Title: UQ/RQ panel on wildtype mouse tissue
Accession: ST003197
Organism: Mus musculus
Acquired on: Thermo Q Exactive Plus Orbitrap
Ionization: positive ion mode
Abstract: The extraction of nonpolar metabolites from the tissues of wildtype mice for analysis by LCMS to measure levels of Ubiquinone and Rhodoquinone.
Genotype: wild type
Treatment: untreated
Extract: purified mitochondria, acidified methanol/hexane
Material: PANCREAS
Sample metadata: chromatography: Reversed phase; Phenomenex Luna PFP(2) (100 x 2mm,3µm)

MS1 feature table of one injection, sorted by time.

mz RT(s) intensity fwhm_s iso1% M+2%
704.511 271 2.3e4 5 - -
781.672 271 2.3e4 10 - -
637.395 271 7.7e4 2 - -
717.550 271 7.2e4 7 - -
862.628 271 6.2e4 5 - -
822.593 271 6.0e4 4 - -
922.742 271 5.6e4 4 - -
768.662 271 5.6e4 3 - -
826.667 271 5.4e4 6 - -
796.694 271 5.0e4 9 - -
793.557 271 4.9e4 4 - -
867.600 271 3.4e4 5 - -
970.759 271 3.0e4 6 - -
969.755 271 2.7e4 8 - -
896.751 272 6.9e4 5 - -
764.522 272 6.9e4 4 - -
848.644 272 6.9e4 6 - -
646.532 272 6.6e4 3 - -
894.603 272 6.0e4 2 - -
913.729 272 5.3e4 8 - -
971.774 272 4.8e4 10 - -
841.676 272 4.7e4 7 - -
733.544 272 4.5e4 4 - -
748.529 272 4.2e4 8 - -
632.632 272 4.0e4 9 - -
943.724 272 4.0e4 7 - -
727.596 272 3.9e4 4 - -
907.603 272 3.7e4 3 - -
929.723 272 3.5e4 5 - -
964.729 272 3.2e4 12 - -
997.781 272 2.4e4 8 - -
895.737 272 7.4e4 6 - -
974.757 272 6.5e4 4 97 -
870.713 272 6.3e4 9 - -
671.559 272 5.3e4 6 - -
747.525 272 4.2e4 7 - -
825.671 272 4.0e4 14 - -
912.741 272 3.8e4 6 - -
883.763 272 3.6e4 2 - -
962.641 272 3.1e4 4 - -
664.612 273 8.2e4 3 - -
818.636 273 8.1e4 4 - -
686.408 273 8.1e4 6 - -
622.584 273 7.6e4 5 48 -
871.715 273 7.1e4 2 - -
842.674 273 6.9e4 4 - -
952.788 273 6.8e4 7 48 -
859.677 273 5.9e4 12 - -
637.592 273 5.9e4 4 - -
923.771 273 5.4e4 4 78 -
826.685 273 5.1e4 9 - -
945.726 273 4.7e4 7 - -
944.721 273 4.2e4 6 - -
972.765 273 4.1e4 8 - -
929.744 273 3.8e4 6 - -
651.615 273 3.8e4 6 - -
977.792 273 3.6e4 5 - -
931.715 273 3.5e4 9 - -
950.789 273 3.5e4 7 - -
704.626 273 3.3e4 4 - -
840.706 273 3.2e4 4 - -
906.847 273 3.1e4 4 - -
932.697 273 2.9e4 4 - -
885.758 273 2.7e4 2 - -
990.765 273 2.5e4 10 - -
881.766 273 2.4e4 7 - -
876.804 273 2.3e4 3 - -
774.579 274 8.1e4 7 - -
708.635 274 7.9e4 9 41 -
852.725 274 7.0e4 4 - -
696.613 274 6.8e4 4 - -
713.590 274 5.8e4 7 - -
917.698 274 5.0e4 9 - -
916.688 274 4.9e4 7 - -
682.621 274 4.8e4 9 - -
948.762 274 3.7e4 10 57 -
933.679 274 3.4e4 5 - -
733.658 274 3.0e4 5 - -
693.619 274 2.6e4 3 - -
989.763 274 2.3e4 6 - -
752.664 274 7.8e4 4 - -
918.720 274 7.3e4 4 - -
780.689 274 7.3e4 7 48 -
694.637 274 6.8e4 7 - -
722.646 274 6.4e4 4 - -
678.601 274 6.2e4 7 - -
742.614 274 5.8e4 8 - -
740.631 274 5.5e4 4 - -
724.647 274 5.4e4 6 46 -
910.767 274 4.8e4 6 - -
920.703 274 4.3e4 13 - -
765.682 274 4.0e4 7 - -
741.597 274 4.0e4 6 - -
620.534 275 7.3e4 4 - -
706.625 275 6.8e4 6 - -
736.662 275 6.0e4 5 - -
723.495 275 5.5e4 8 - -
780.699 275 5.5e4 8 - -
718.545 275 4.6e4 5 - -
854.742 275 3.2e4 3 - -
